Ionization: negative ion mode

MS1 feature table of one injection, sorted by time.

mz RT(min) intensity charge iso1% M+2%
310.773 9.23 2.6e1 - - -
237.865 9.23 1.6e1 - - -
189.883 9.23 1.4e1 - - -
300.865 9.23 1.1e1 - - -
221.147 9.23 1.0e1 - - -
246.850 9.25 2.8e1 - - -
101.964 9.25 2.1e1 - - -
261.815 9.25 1.7e1 - - -
184.879 9.25 1.5e1 - - -
309.774 9.25 1.3e1 - - -
712.569 9.25 9.5e0 - - -
340.847 9.27 2.2e1 - - -
250.930 9.27 1.4e1 - - -
217.823 9.27 1.4e1 - - -
634.604 9.27 1.4e1 - - -
271.859 9.27 8.1e0 - - -
262.815 9.29 2.6e1 - - -
100.927 9.29 2.3e1 - - -
174.889 9.29 1.9e1 - - -
316.749 9.29 1.8e1 - - -
163.886 9.29 1.8e1 - - -
176.855 9.29 1.1e1 - - -
720.553 9.29 9.5e0 - - -
140.895 9.30 3.0e1 - - -
430.788 9.30 1.6e1 - - -
259.811 9.32 1.9e1 - - -
296.781 9.34 2.2e1 - - -
218.819 9.34 1.8e1 - - -
266.804 9.34 9.3e0 - - -
248.932 9.35 1.8e1 - - -
246.928 9.35 1.2e1 - - -
216.825 9.35 1.0e1 - - -
240.860 9.37 3.4e1 - - -
242.850 9.37 2.3e1 - - -
258.819 9.37 2.3e1 - - -
364.719 9.37 2.2e1 - - -
531.701 9.37 2.0e1 - - -
457.770 9.37 1.5e1 - - -
234.861 9.39 1.4e1 - - -
438.657 9.39 1.1e1 - - -
294.801 9.39 1.0e1 - - -
104.926 9.40 1.2e1 - - -
264.809 9.42 1.9e1 - - -
713.481 9.42 8.1e0 - - -
145.894 9.44 2.6e1 - - -
302.774 9.46 4.1e1 - - -
344.846 9.46 3.2e1 - - -
298.782 9.46 2.6e1 - - -
260.809 9.46 2.0e1 - - -
250.936 9.46 1.5e1 - - -
184.882 9.46 1.4e1 - - -
136.889 9.46 9.1e0 - - -
592.593 9.47 1.1e1 - - -
256.818 9.49 2.2e1 - - -
218.825 9.49 2.1e1 - - -
293.748 9.49 1.2e1 - - -
198.895 9.49 1.0e1 - - -
319.745 9.51 2.3e1 - - -
542.703 9.51 9.1e0 - - -
244.847 9.52 2.5e1 - - -
187.886 9.52 1.7e1 - - -
158.930 9.52 1.5e1 - - -
490.769 9.52 1.3e1 - - -
238.860 9.54 2.0e1 - - -
204.879 9.54 1.5e1 - - -
201.881 9.54 1.2e1 - - -
524.644 9.54 1.1e1 - - -
688.505 9.54 9.1e0 - - -
222.819 9.56 1.7e1 - - -
305.771 9.57 3.6e1 - - -
190.884 9.57 2.8e1 - - -
220.827 9.57 2.8e1 - - -
102.929 9.57 1.9e1 - - -
228.823 9.57 6.1e0 - - -
246.847 9.59 2.5e1 - - -
146.924 9.59 1.5e1 - - -
528.688 9.59 1.4e1 - - -
316.744 9.59 1.3e1 - - -
575.669 9.59 1.1e1 - - -
427.783 9.59 9.1e0 - - -
160.927 9.59 9.1e0 - - -
241.861 9.59 9.1e0 - - -
145.890 9.61 2.3e1 - - -
418.781 9.61 2.2e1 - - -
301.771 9.61 2.1e1 - - -
176.889 9.61 1.3e1 - - -
175.862 9.61 9.2e0 - - -
237.862 9.63 1.2e1 - - -
308.773 9.64 3.6e1 - - -
184.886 9.64 2.4e1 - - -
362.713 9.64 2.2e1 - - -
299.782 9.64 1.7e1 - - -
123.965 9.64 1.0e1 - - -
259.815 9.66 1.6e1 - - -
264.815 9.66 1.4e1 - - -
607.615 9.66 1.0e1 - - -
529.688 9.68 2.3e1 - - -
100.927 9.68 2.3e1 - - -
166.881 9.68 2.0e1 - - -
758.509 9.68 1.2e1 - - -
